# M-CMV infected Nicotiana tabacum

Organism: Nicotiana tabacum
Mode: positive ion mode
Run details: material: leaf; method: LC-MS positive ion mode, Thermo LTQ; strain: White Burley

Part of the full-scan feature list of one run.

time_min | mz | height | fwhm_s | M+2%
5.38 | 363.3 | 1.7e4 | 3 | -
5.38 | 678.4 | 1.6e4 | 4 | -
5.38 | 440.4 | 1.5e4 | 11 | -
5.38 | 813.0 | 1.5e4 | 3 | -
5.38 | 791.8 | 1.5e4 | 3 | -
5.38 | 843.0 | 1.5e4 | 3 | -
5.38 | 395.5 | 6.4e4 | 2 | -
5.38 | 637.9 | 3.0e4 | 4 | -
5.38 | 95.4 | 2.9e4 | 5 | -
5.38 | 396.5 | 2.8e4 | 4 | -
5.38 | 388.3 | 2.8e4 | 2 | -
5.38 | 371.3 | 2.7e4 | 3 | -
5.38 | 962.7 | 2.5e4 | 5 | -
5.38 | 423.4 | 2.2e4 | 3 | -
5.38 | 910.9 | 2.1e4 | 2 | -
5.38 | 389.4 | 2.0e4 | 3 | -
5.38 | 929.9 | 1.8e4 | 11 | -
5.38 | 461.7 | 1.4e4 | 6 | -
5.39 | 794.9 | 5.9e4 | 3 | -
5.39 | 767.7 | 5.2e4 | 5 | -
5.39 | 387.4 | 5.1e4 | 2 | -
5.39 | 310.3 | 5.1e4 | 2 | -
5.39 | 369.4 | 4.4e4 | 2 | -
5.39 | 834.8 | 2.8e4 | 11 | -
5.39 | 892.7 | 2.6e4 | 3 | -
5.39 | 766.9 | 2.2e4 | 5 | -
5.39 | 827.9 | 2.1e4 | 6 | -
5.39 | 924.0 | 1.9e4 | 7 | -
5.39 | 812.3 | 1.8e4 | 2 | -
5.40 | 767.2 | 7.5e4 | 3 | -
5.40 | 511.5 | 5.4e4 | 2 | -
5.40 | 564.4 | 3.4e4 | 2 | -
5.40 | 904.0 | 2.3e4 | 3 | -
5.40 | 875.9 | 1.9e4 | 7 | -
5.40 | 874.8 | 1.7e4 | 7 | -
5.40 | 951.9 | 1.6e4 | 9 | -
5.40 | 715.1 | 7.0e4 | 2 | -
5.40 | 712.5 | 4.3e4 | 2 | -
5.40 | 425.4 | 2.6e4 | 2 | -
5.40 | 925.8 | 2.0e4 | 9 | -
5.40 | 623.7 | 1.7e4 | 2 | -
5.40 | 910.0 | 1.7e4 | 4 | -
5.40 | 922.4 | 1.6e4 | 4 | -
5.41 | 397.3 | 4.6e4 | 2 | -
5.41 | 610.5 | 2.0e4 | 14 | -
5.41 | 624.7 | 1.8e4 | 3 | -
5.41 | 546.5 | 1.5e4 | 5 | -
5.41 | 645.5 | 1.4e4 | 4 | -
5.42 | 928.0 | 1.9e4 | 7 | -
5.42 | 491.6 | 1.5e4 | 5 | -
5.42 | 978.9 | 1.4e4 | 7 | -
5.42 | 627.5 | 2.5e4 | 10 | -
5.43 | 286.5 | 5.3e4 | 2 | -
5.43 | 642.7 | 1.8e4 | 7 | -
5.43 | 968.9 | 1.8e4 | 2 | -
5.43 | 665.6 | 1.8e4 | 4 | -
5.43 | 690.0 | 1.7e4 | 4 | -
5.43 | 479.5 | 1.7e4 | 11 | -
5.43 | 545.4 | 1.6e4 | 5 | -
5.43 | 480.7 | 1.5e4 | 2 | -
5.43 | 980.7 | 1.5e4 | 4 | -
5.43 | 666.7 | 1.4e4 | 4 | -
5.44 | 287.2 | 6.2e4 | 2 | -
5.44 | 843.8 | 5.8e4 | 3 | -
5.44 | 620.6 | 3.1e4 | 1 | -
5.44 | 476.3 | 3.1e4 | 2 | -
5.44 | 637.7 | 2.9e4 | 3 | -
5.44 | 813.8 | 2.3e4 | 3 | -
5.44 | 641.7 | 2.1e4 | 2 | -
5.44 | 853.6 | 2.1e4 | 2 | -
5.44 | 836.9 | 2.1e4 | 7 | -
5.44 | 550.7 | 1.7e4 | 3 | -
5.44 | 581.7 | 1.7e4 | 5 | -
5.44 | 664.6 | 1.6e4 | 8 | -
5.44 | 819.8 | 6.5e4 | 3 | -
5.44 | 743.6 | 3.0e4 | 2 | -
5.44 | 838.0 | 2.9e4 | 2 | -
5.44 | 890.1 | 2.4e4 | 6 | -
5.44 | 880.8 | 2.2e4 | 3 | -
5.44 | 814.5 | 2.0e4 | 7 | -
5.44 | 400.4 | 2.0e4 | 3 | -
5.44 | 752.6 | 1.9e4 | 7 | -
5.44 | 945.8 | 1.9e4 | 4 | -
5.44 | 828.7 | 1.9e4 | 7 | -
5.44 | 859.5 | 1.6e4 | 3 | -
5.45 | 991.8 | 7.8e4 | 3 | -
5.45 | 882.7 | 6.0e4 | 2 | -
5.45 | 619.8 | 2.8e4 | 2 | -
5.45 | 959.8 | 2.4e4 | 4 | -
5.45 | 857.4 | 1.6e4 | 3 | -
5.45 | 924.8 | 1.5e4 | 3 | -
5.46 | 902.5 | 7.4e4 | 2 | -
5.46 | 617.3 | 3.4e4 | 2 | -
5.46 | 901.7 | 3.3e4 | 7 | -
5.46 | 614.5 | 3.2e4 | 2 | -
5.46 | 841.6 | 2.9e4 | 4 | -
5.46 | 563.6 | 2.9e4 | 3 | -
5.46 | 609.6 | 2.5e4 | 7 | -
5.46 | 258.3 | 2.1e4 | 2 | -
5.46 | 983.8 | 1.9e4 | 3 | -
5.46 | 990.9 | 1.8e4 | 2 | -
5.46 | 731.7 | 1.8e4 | 9 | -
5.46 | 268.3 | 4.2e4 | 1 | -
5.46 | 591.6 | 4.0e4 | 6 | -
5.46 | 558.4 | 2.8e4 | 7 | -
5.46 | 768.7 | 2.2e4 | 5 | -
5.46 | 544.2 | 1.6e4 | 4 | -
5.47 | 696.3 | 7.2e4 | 2 | -
5.47 | 712.4 | 5.8e4 | 1 | -
5.47 | 804.8 | 3.8e4 | 2 | -
5.47 | 368.3 | 1.4e4 | 2 | -
5.48 | 299.3 | 7.6e4 | 3 | -
5.48 | 390.3 | 5.9e4 | 2 | -
5.48 | 395.6 | 4.9e4 | 2 | -
5.48 | 353.4 | 4.6e4 | 3 | -
5.48 | 605.3 | 3.3e4 | 2 | -
5.48 | 367.3 | 3.1e4 | 3 | -
5.48 | 606.5 | 3.0e4 | 3 | -
5.48 | 985.3 | 2.4e4 | 3 | -
5.48 | 957.6 | 2.0e4 | 7 | -
5.48 | 612.3 | 1.8e4 | 5 | -
5.48 | 891.4 | 1.7e4 | 4 | -
5.48 | 753.7 | 1.6e4 | 6 | -
5.48 | 872.8 | 1.4e4 | 3 | -
5.48 | 625.2 | 6.2e4 | 2 | -
5.48 | 624.3 | 3.4e4 | 2 | -
5.48 | 215.2 | 2.9e4 | 3 | -
5.48 | 233.3 | 2.6e4 | 1 | -
5.48 | 231.3 | 2.2e4 | 2 | -
5.48 | 575.8 | 2.1e4 | 2 | -
5.48 | 607.2 | 2.1e4 | 4 | -
5.48 | 628.9 | 2.0e4 | 4 | -
5.48 | 924.3 | 2.0e4 | 7 | -
5.48 | 630.6 | 1.5e4 | 7 | -
5.49 | 397.2 | 5.3e4 | 2 | -
5.49 | 576.6 | 3.2e4 | 3 | -
5.49 | 513.6 | 2.6e4 | 2 | -
5.49 | 629.6 | 1.9e4 | 5 | -
5.50 | 825.0 | 3.1e4 | 2 | -
5.50 | 762.8 | 2.5e4 | 6 | -
5.50 | 751.8 | 2.2e4 | 16 | -
5.50 | 877.8 | 1.9e4 | 11 | -
5.50 | 687.5 | 1.7e4 | 4 | -
5.50 | 892.3 | 1.6e4 | 6 | -
5.50 | 689.7 | 1.5e4 | 3 | -
5.50 | 618.7 | 4.7e4 | 2 | -
5.50 | 779.9 | 4.0e4 | 4 | -
5.50 | 822.0 | 3.6e4 | 3 | -
5.50 | 309.4 | 3.4e4 | 2 | -
5.50 | 610.1 | 3.3e4 | 2 | -
5.50 | 994.9 | 2.4e4 | 4 | -
5.50 | 881.3 | 2.3e4 | 3 | -
5.50 | 394.3 | 2.2e4 | 2 | -
5.50 | 774.6 | 2.2e4 | 5 | -
5.50 | 554.7 | 2.1e4 | 3 | -
5.50 | 895.9 | 2.0e4 | 5 | -
5.50 | 936.4 | 2.0e4 | 2 | -
5.50 | 620.8 | 1.9e4 | 2 | -
5.50 | 900.0 | 1.9e4 | 2 | -
5.50 | 997.2 | 1.9e4 | 6 | -
5.50 | 919.7 | 1.7e4 | 3 | -
5.50 | 681.7 | 1.7e4 | 5 | -
5.50 | 255.3 | 1.4e4 | 7 | -
5.51 | 827.8 | 8.4e4 | 2 | -
5.51 | 318.3 | 6.3e4 | 6 | -
5.51 | 478.4 | 5.6e4 | 2 | -
5.51 | 815.8 | 5.4e4 | 6 | -
5.51 | 393.3 | 4.8e4 | 2 | -
5.51 | 863.8 | 4.3e4 | 5 | -
5.51 | 426.3 | 3.6e4 | 2 | -
5.51 | 854.8 | 2.7e4 | 3 | -
5.51 | 652.6 | 2.7e4 | 3 | -
5.51 | 860.8 | 2.2e4 | 6 | -
5.51 | 859.8 | 2.0e4 | 2 | -
5.51 | 436.5 | 2.0e4 | 2 | -
5.51 | 898.8 | 1.9e4 | 3 | -
5.51 | 709.9 | 1.9e4 | 2 | -
5.51 | 827.1 | 1.9e4 | 4 | -
5.51 | 714.5 | 1.7e4 | 2 | -
5.51 | 556.2 | 1.6e4 | 3 | -
5.52 | 600.6 | 6.9e4 | 3 | -
5.52 | 615.7 | 5.7e4 | 3 | -
5.52 | 722.7 | 4.6e4 | 4 | -
5.52 | 565.6 | 3.2e4 | 5 | -
5.52 | 767.6 | 3.2e4 | 5 | -
5.52 | 837.7 | 2.8e4 | 4 | -
5.52 | 883.0 | 2.6e4 | 3 | -
5.52 | 904.0 | 2.4e4 | 5 | -
5.52 | 384.4 | 2.2e4 | 4 | -
5.52 | 868.5 | 1.9e4 | 3 | -
5.52 | 659.0 | 1.8e4 | 4 | -
5.52 | 647.6 | 1.7e4 | 3 | -
5.52 | 357.4 | 1.5e4 | 3 | -
5.52 | 894.5 | 1.5e4 | 4 | -
5.52 | 793.8 | 8.2e4 | 4 | -
5.52 | 601.6 | 7.2e4 | 3 | -
5.52 | 583.5 | 7.0e4 | 3 | -
5.52 | 539.6 | 6.5e4 | 2 | -
5.52 | 590.6 | 4.9e4 | 2 | -
5.52 | 534.3 | 4.3e4 | 1 | -
5.52 | 839.7 | 3.5e4 | 3 | -
5.52 | 428.4 | 3.3e4 | 3 | -
5.52 | 445.4 | 2.9e4 | 3 | -
5.52 | 972.8 | 2.9e4 | 3 | -
5.52 | 896.3 | 2.7e4 | 6 | -
5.52 | 730.6 | 2.5e4 | 2 | -
5.52 | 683.8 | 2.5e4 | 8 | -
5.52 | 777.9 | 2.2e4 | 5 | -
5.52 | 623.6 | 2.2e4 | 8 | -
5.52 | 778.9 | 2.1e4 | 4 | -
5.52 | 595.8 | 1.9e4 | 2 | -
5.52 | 720.8 | 1.9e4 | 6 | -
5.52 | 635.6 | 1.8e4 | 2 | -
5.52 | 984.7 | 1.8e4 | 8 | -
5.52 | 596.8 | 1.7e4 | 6 | -
5.52 | 411.4 | 1.7e4 | 5 | -
5.52 | 996.1 | 1.6e4 | 4 | -
5.52 | 929.4 | 1.6e4 | 5 | -
5.52 | 967.7 | 1.5e4 | 4 | -
5.53 | 423.4 | 8.3e4 | 3 | -
5.53 | 323.6 | 7.5e4 | 2 | -
5.53 | 502.5 | 6.9e4 | 2 | -
5.53 | 546.6 | 6.7e4 | 2 | -
5.53 | 842.5 | 4.8e4 | 2 | -
5.53 | 691.8 | 4.3e4 | 2 | -
5.53 | 916.6 | 3.7e4 | 4 | -
5.53 | 718.5 | 3.3e4 | 3 | -
5.53 | 421.6 | 1.9e4 | 6 | -
5.53 | 733.8 | 1.8e4 | 11 | -
5.53 | 953.5 | 1.8e4 | 3 | -
5.53 | 551.8 | 1.6e4 | 4 | -
5.53 | 912.8 | 1.6e4 | 5 | -
5.53 | 624.5 | 1.5e4 | 2 | -
5.54 | 414.4 | 7.3e4 | 2 | -
5.54 | 458.5 | 6.6e4 | 2 | -
5.54 | 376.5 | 6.2e4 | 2 | -
5.54 | 419.5 | 4.9e4 | 2 | -
5.54 | 463.6 | 3.9e4 | 2 | -
5.54 | 336.5 | 3.8e4 | 2 | -
5.54 | 507.6 | 3.7e4 | 2 | -
5.54 | 724.7 | 2.7e4 | 5 | -
5.54 | 879.7 | 2.5e4 | 3 | -
5.54 | 728.6 | 2.0e4 | 6 | -
5.55 | 881.8 | 4.2e4 | 12 | -
5.55 | 839.6 | 3.0e4 | 7 | -
5.55 | 685.7 | 2.7e4 | 5 | -
5.55 | 610.5 | 2.6e4 | 3 | -
5.55 | 413.7 | 2.5e4 | 3 | -
5.55 | 500.6 | 2.2e4 | 4 | -
5.55 | 328.4 | 2.0e4 | 3 | -
5.55 | 368.5 | 1.5e4 | 5 | -
5.55 | 763.8 | 6.9e4 | 4 | -
5.55 | 585.6 | 5.3e4 | 3 | -
5.55 | 188.2 | 4.6e4 | 2 | -
5.55 | 347.2 | 4.5e4 | 2 | -
5.55 | 761.7 | 4.1e4 | 8 | -
5.55 | 599.5 | 3.0e4 | 9 | -
5.55 | 816.8 | 2.9e4 | 9 | -
5.55 | 560.5 | 2.6e4 | 3 | -
5.55 | 680.8 | 2.3e4 | 2 | -
5.55 | 603.6 | 1.5e4 | 2 | -
5.56 | 539.6 | 6.3e4 | 2 | -
5.56 | 534.2 | 5.8e4 | 2 | -
5.56 | 288.2 | 4.7e4 | 2 | -
5.56 | 704.8 | 3.0e4 | 2 | -
5.56 | 343.5 | 2.7e4 | 3 | -
5.56 | 812.3 | 2.0e4 | 6 | -
5.56 | 420.4 | 1.8e4 | 2 | -
5.57 | 315.4 | 5.4e4 | 2 | -
5.57 | 374.5 | 3.4e4 | 2 | -
5.57 | 837.0 | 2.7e4 | 4 | -
5.57 | 692.8 | 2.4e4 | 3 | -
5.57 | 671.7 | 2.3e4 | 3 | -
5.57 | 999.2 | 2.1e4 | 2 | -
5.57 | 698.5 | 2.0e4 | 3 | -
5.57 | 448.4 | 1.6e4 | 5 | -
5.57 | 832.8 | 6.3e4 | 3 | -
5.57 | 958.5 | 4.7e4 | 8 | -
5.57 | 626.3 | 4.6e4 | 8 | -
5.57 | 716.6 | 4.4e4 | 4 | -
5.57 | 810.6 | 3.8e4 | 4 | -
5.57 | 344.3 | 3.6e4 | 3 | -
5.57 | 881.3 | 3.6e4 | 5 | -
5.57 | 905.8 | 3.5e4 | 8 | -
5.57 | 899.9 | 2.4e4 | 6 | -
5.57 | 916.9 | 2.3e4 | 3 | -
5.57 | 422.4 | 1.5e4 | 4 | -
5.58 | 627.3 | 4.4e4 | 3 | -
5.58 | 719.7 | 4.2e4 | 3 | -
5.58 | 631.7 | 3.5e4 | 7 | -
5.58 | 95.4 | 2.5e4 | 4 | -
5.58 | 477.6 | 2.4e4 | 5 | -
5.58 | 925.2 | 2.1e4 | 3 | -
5.58 | 393.4 | 2.0e4 | 4 | -
5.58 | 714.3 | 1.8e4 | 4 | -
5.58 | 932.9 | 1.8e4 | 11 | -
5.58 | 956.0 | 1.7e4 | 8 | -
5.59 | 747.7 | 8.2e4 | 2 | 18
5.59 | 885.1 | 5.4e4 | 7 | -
5.59 | 703.7 | 4.2e4 | 4 | -
5.59 | 983.5 | 3.3e4 | 3 | -
5.59 | 838.7 | 2.9e4 | 8 | -
5.59 | 840.6 | 2.8e4 | 9 | -
5.59 | 923.8 | 1.9e4 | 6 | -
5.59 | 742.5 | 1.6e4 | 5 | -
5.59 | 845.8 | 7.1e4 | 4 | -
5.59 | 880.4 | 5.6e4 | 3 | -
5.59 | 843.8 | 5.3e4 | 3 | -
5.59 | 670.6 | 1.9e4 | 3 | -
5.59 | 734.9 | 1.6e4 | 4 | -
5.60 | 329.4 | 5.4e4 | 2 | -
5.60 | 255.2 | 4.9e4 | 3 | -
5.60 | 907.0 | 4.8e4 | 7 | -
5.60 | 272.3 | 4.2e4 | 2 | -
5.60 | 289.3 | 3.7e4 | 2 | -
5.60 | 919.7 | 3.0e4 | 4 | -
5.60 | 856.6 | 2.3e4 | 4 | -
5.60 | 227.0 | 2.2e4 | 5 | -
5.60 | 688.7 | 2.1e4 | 5 | -
5.60 | 953.9 | 1.8e4 | 2 | -
5.60 | 300.5 | 1.7e4 | 4 | -
5.60 | 369.3 | 1.5e4 | 4 | -
5.60 | 972.1 | 1.5e4 | 5 | -
5.61 | 314.3 | 5.3e4 | 2 | -
5.61 | 522.6 | 4.9e4 | 2 | -
5.61 | 544.6 | 4.7e4 | 1 | -
5.61 | 863.8 | 4.5e4 | 5 | -
5.61 | 337.5 | 4.1e4 | 3 | -
5.61 | 717.7 | 3.7e4 | 4 | -
5.61 | 627.6 | 3.3e4 | 2 | -
5.61 | 729.6 | 3.2e4 | 3 | -
5.61 | 556.6 | 3.0e4 | 2 | -
5.61 | 883.5 | 2.8e4 | 2 | -
5.61 | 818.9 | 2.6e4 | 3 | -
5.61 | 715.8 | 2.6e4 | 6 | -
5.61 | 926.1 | 2.5e4 | 4 | -
5.61 | 985.8 | 2.4e4 | 7 | -
5.61 | 319.4 | 2.4e4 | 2 | -
5.61 | 790.8 | 2.3e4 | 2 | -
5.61 | 945.9 | 1.8e4 | 6 | -
5.61 | 755.8 | 1.8e4 | 3 | -
5.61 | 493.6 | 1.7e4 | 3 | -
5.61 | 582.8 | 1.7e4 | 11 | -
5.61 | 605.6 | 1.7e4 | 6 | -
5.61 | 924.7 | 1.6e4 | 4 | -
5.61 | 725.8 | 1.6e4 | 2 | -
5.61 | 693.9 | 1.5e4 | 3 | -
5.61 | 942.6 | 1.5e4 | 4 | -
5.61 | 388.3 | 1.4e4 | 3 | -
5.62 | 867.7 | 7.8e4 | 3 | -
5.62 | 864.9 | 5.5e4 | 4 | -
5.62 | 947.9 | 3.9e4 | 3 | -
5.62 | 987.7 | 3.8e4 | 3 | -
5.62 | 346.3 | 3.4e4 | 5 | -
5.62 | 861.7 | 3.3e4 | 4 | -
5.62 | 90.9 | 3.2e4 | 16 | -
5.62 | 828.9 | 3.1e4 | 5 | -
5.62 | 629.7 | 3.1e4 | 2 | -
5.62 | 860.5 | 3.1e4 | 3 | -
5.62 | 878.7 | 3.1e4 | 8 | -
5.62 | 892.5 | 3.0e4 | 3 | -
5.62 | 862.8 | 2.9e4 | 7 | -
5.62 | 850.8 | 2.9e4 | 10 | -
5.62 | 351.4 | 2.7e4 | 6 | -
5.62 | 291.3 | 2.7e4 | 3 | -
5.62 | 851.9 | 2.5e4 | 4 | -
5.62 | 626.7 | 2.3e4 | 3 | -
5.62 | 922.9 | 2.2e4 | 3 | -
5.62 | 738.7 | 2.0e4 | 6 | -
5.62 | 327.4 | 1.9e4 | 4 | -
5.62 | 934.8 | 1.8e4 | 13 | -
5.62 | 775.9 | 1.8e4 | 5 | -
5.62 | 763.1 | 1.6e4 | 2 | -
5.62 | 193.1 | 1.5e4 | 3 | -
5.62 | 122.2 | 1.5e4 | 6 | -
5.62 | 455.7 | 1.5e4 | 5 | -
5.62 | 721.8 | 7.7e4 | 5 | -
5.62 | 380.4 | 7.2e4 | 2 | -
5.62 | 424.5 | 5.1e4 | 3 | -
5.62 | 586.5 | 4.7e4 | 2 | -
5.62 | 371.6 | 4.6e4 | 3 | -
5.62 | 758.1 | 4.4e4 | 6 | -
5.62 | 429.5 | 4.3e4 | 2 | -
5.62 | 385.6 | 3.5e4 | 3 | -
5.62 | 986.5 | 3.4e4 | 3 | -
5.62 | 824.9 | 3.2e4 | 4 | -
5.62 | 916.5 | 2.9e4 | 6 | -
5.62 | 628.5 | 2.7e4 | 3 | -
5.62 | 104.1 | 2.3e4 | 3 | -
5.62 | 473.6 | 2.1e4 | 4 | -
5.62 | 754.4 | 1.9e4 | 4 | -
5.62 | 286.4 | 1.5e4 | 6 | -
5.62 | 653.9 | 1.5e4 | 5 | -
5.62 | 413.5 | 1.5e4 | 6 | -
5.63 | 476.5 | 5.1e4 | 2 | -
5.63 | 355.4 | 4.5e4 | 2 | -
5.63 | 292.3 | 3.7e4 | 2 | -
5.63 | 354.7 | 2.6e4 | 4 | -
5.63 | 341.5 | 2.3e4 | 6 | -
5.64 | 824.1 | 3.1e4 | 5 | -
